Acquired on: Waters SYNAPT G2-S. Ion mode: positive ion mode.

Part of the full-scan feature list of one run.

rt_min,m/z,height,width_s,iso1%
12.83,93.000,8.4e2,10,-
12.83,98.975,5.0e2,5,-
12.84,297.138,7.6e2,14,-
12.84,147.044,5.6e2,4,-
12.84,255.131,4.2e2,2,-
12.84,367.224,4.7e2,17,-
12.85,536.140,4.4e2,5,-
12.85,300.228,4.4e2,1,-
12.86,337.085,6.7e2,22,-
12.86,324.183,6.6e2,9,-
12.86,367.221,4.9e2,2,-
12.86,458.452,4.8e2,2,-
12.86,318.983,3.8e2,3,-
12.87,279.127,6.3e2,2,-
12.87,832.202,4.4e2,2,67
12.87,298.169,6.7e2,16,-
12.87,361.352,4.1e2,2,-
12.87,364.274,3.8e2,11,49
12.87,427.289,5.9e2,2,-
12.87,686.175,3.7e2,1,49
12.88,163.038,4.7e2,4,-
12.88,257.190,3.7e2,4,-
12.88,281.144,5.4e2,2,-
12.89,760.190,3.8e2,3,-
12.89,341.206,4.6e2,2,-
12.90,219.009,4.2e2,2,-
12.90,136.009,5.8e2,2,-
12.90,295.122,4.6e2,3,-
12.91,610.157,8.0e2,4,-
12.91,321.751,4.7e2,3,-
12.91,300.231,3.8e2,5,-
12.91,269.108,6.4e2,11,-
12.91,760.182,5.4e2,8,-
12.92,194.973,4.3e2,10,-
12.92,93.000,8.3e2,5,-
12.94,178.055,5.9e2,9,-
12.94,136.012,4.0e2,4,-
12.94,280.112,3.7e2,5,-
13.01,686.170,5.7e2,5,-
13.01,255.128,4.9e2,4,-
13.01,611.156,4.1e2,6,-
13.01,337.082,4.0e2,6,-
13.01,255.028,4.0e2,5,-
13.01,686.165,3.7e2,3,-
13.02,385.796,4.5e2,1,-
13.02,514.515,4.1e2,2,-
13.02,297.139,6.2e2,8,-
13.02,427.290,6.0e2,15,-
13.02,279.130,4.4e2,3,-
13.03,173.059,4.0e2,5,-
13.04,687.168,4.1e2,6,-
13.04,161.048,5.3e2,15,-
13.04,192.071,4.1e2,3,-
13.04,178.057,3.8e2,4,-
13.04,497.040,3.7e2,2,-
13.05,147.044,5.4e2,2,-
13.06,255.131,6.1e2,4,-
13.07,136.009,6.8e2,3,-
13.07,262.054,5.0e2,7,-
13.08,470.330,5.6e2,4,-
13.08,321.749,4.0e2,5,56
13.08,610.150,3.7e2,1,-
13.08,347.169,4.5e2,1,-
13.08,278.710,5.2e2,2,-
13.08,134.025,3.9e2,1,-
13.08,334.327,3.8e2,2,-
13.09,176.069,3.8e2,2,-
13.10,137.005,4.0e2,3,-
13.10,178.056,6.5e2,3,-
13.10,62.991,4.8e2,3,-
13.13,686.174,4.6e2,3,-
13.13,427.286,3.9e2,5,-
13.13,300.233,3.7e2,3,-
13.14,297.138,7.2e2,7,-
13.14,760.188,5.9e2,4,-
13.14,361.081,7.2e2,15,-
13.14,499.035,3.8e2,10,-
13.15,384.249,6.3e2,4,-
13.15,685.179,5.7e2,3,-
13.15,759.183,5.5e2,3,-
13.15,136.010,6.5e2,4,-
13.15,759.189,5.9e2,7,-
13.15,611.158,3.8e2,6,-
13.16,236.057,7.5e2,5,-
13.16,278.712,4.8e2,2,-
13.18,337.082,6.1e2,3,-
13.21,341.209,7.3e2,6,-
13.22,173.060,4.3e2,5,-
13.23,760.179,4.1e2,1,-
13.23,299.715,3.7e2,1,-
13.23,137.006,3.7e2,4,-
13.24,233.078,4.1e2,7,-
13.24,163.039,4.6e2,1,-
13.24,279.130,4.3e2,2,-
13.24,536.141,3.8e2,2,-
13.25,219.009,4.2e2,5,-
13.25,367.224,4.1e2,8,-
13.25,760.188,5.9e2,2,-
13.26,384.249,5.5e2,12,-
13.26,251.019,4.1e2,1,-
13.26,132.017,4.0e2,1,-
13.26,300.230,4.6e2,9,-
13.26,295.122,4.1e2,1,-
13.26,342.756,3.9e2,3,-
13.27,257.191,4.6e2,3,-
13.27,364.178,4.6e2,11,-
13.29,136.008,6.2e2,4,-
13.30,324.187,5.0e2,4,-
13.31,279.127,5.4e2,1,-
13.31,239.014,4.2e2,1,-
13.31,343.270,4.2e2,4,-
13.31,686.166,4.5e2,8,52
13.31,262.055,4.3e2,6,-
13.31,219.007,3.8e2,1,-
13.32,136.007,6.0e2,4,-
13.32,321.750,5.2e2,10,32
13.32,346.163,7.7e2,1,-
13.32,361.082,6.8e2,3,-
13.35,236.055,6.7e2,4,-
13.35,686.170,5.0e2,3,-
13.36,611.156,3.9e2,1,-
13.36,295.125,4.1e2,2,-
13.37,341.212,5.4e2,3,-
13.37,324.187,4.4e2,2,-
13.38,354.157,6.6e2,9,-
13.38,361.084,4.8e2,4,-
13.38,161.048,5.3e2,3,-
13.38,145.028,4.5e2,1,-
13.38,147.044,4.8e2,9,-
13.39,364.792,4.1e2,1,-
13.40,173.058,4.2e2,14,-
13.40,686.170,5.7e2,4,-
13.41,610.158,8.1e2,6,-
13.41,269.108,6.9e2,15,-
13.41,192.071,4.2e2,3,-
13.43,281.144,4.3e2,9,-
13.44,324.183,7.2e2,13,-
13.44,132.015,3.7e2,9,-
13.44,251.029,5.4e2,5,-
13.44,758.193,5.3e2,6,-
13.44,262.053,5.0e2,6,-
13.47,137.005,3.8e2,8,-
13.47,136.008,4.3e2,3,-
13.48,262.056,4.2e2,6,-
13.48,238.019,4.9e2,7,-
13.49,278.709,4.7e2,2,-
13.49,321.750,4.2e2,4,-
13.49,62.991,4.0e2,5,-
13.51,236.058,6.0e2,4,-
13.51,342.753,3.7e2,6,-
13.52,611.154,4.1e2,2,-
13.52,173.059,3.8e2,4,-
13.53,295.122,4.5e2,5,-
13.53,101.005,5.6e2,3,-
13.54,178.054,5.4e2,3,-
13.54,685.175,4.9e2,4,-
13.54,93.000,7.1e2,8,-
13.54,337.082,3.8e2,3,-
13.54,131.050,3.7e2,2,-
13.54,297.138,7.6e2,18,-
13.54,133.029,7.3e2,11,-
13.54,136.011,6.3e2,3,-
13.55,132.014,5.2e2,3,-
13.57,361.354,4.3e2,2,-
13.57,298.171,3.7e2,2,-
13.57,300.232,4.3e2,7,46
13.58,161.048,6.0e2,3,-
13.58,107.015,4.4e2,2,-
13.58,236.056,5.1e2,12,-
13.58,497.041,4.0e2,1,-
13.59,685.169,5.1e2,5,-
13.59,178.058,4.3e2,3,-
13.60,281.143,4.8e2,2,-
13.60,458.453,5.0e2,9,-
13.61,417.050,5.1e2,3,-
13.61,239.014,4.1e2,2,-
13.61,251.027,8.6e2,17,-
13.63,361.080,7.7e2,4,-
13.66,684.175,6.8e2,3,-
13.67,685.176,5.4e2,12,-
13.68,156.959,4.0e2,7,-
13.69,255.027,3.9e2,11,-
13.69,470.330,3.7e2,2,-
13.70,173.058,4.6e2,3,-
13.70,361.351,3.8e2,3,-
13.71,337.089,4.6e2,3,-
13.72,295.123,4.5e2,3,-
13.72,446.037,4.3e2,5,-
13.74,385.795,4.7e2,3,-
13.74,132.015,5.7e2,1,-
13.75,300.230,4.9e2,4,-
13.75,176.069,4.0e2,1,-
13.75,759.186,4.9e2,12,71
13.76,178.056,6.4e2,1,-
13.76,262.054,5.4e2,3,-
13.76,279.128,4.4e2,8,-
13.76,427.289,5.0e2,1,-
13.77,337.080,4.9e2,4,-
13.77,610.156,7.0e2,5,-
13.77,343.271,4.7e2,9,-
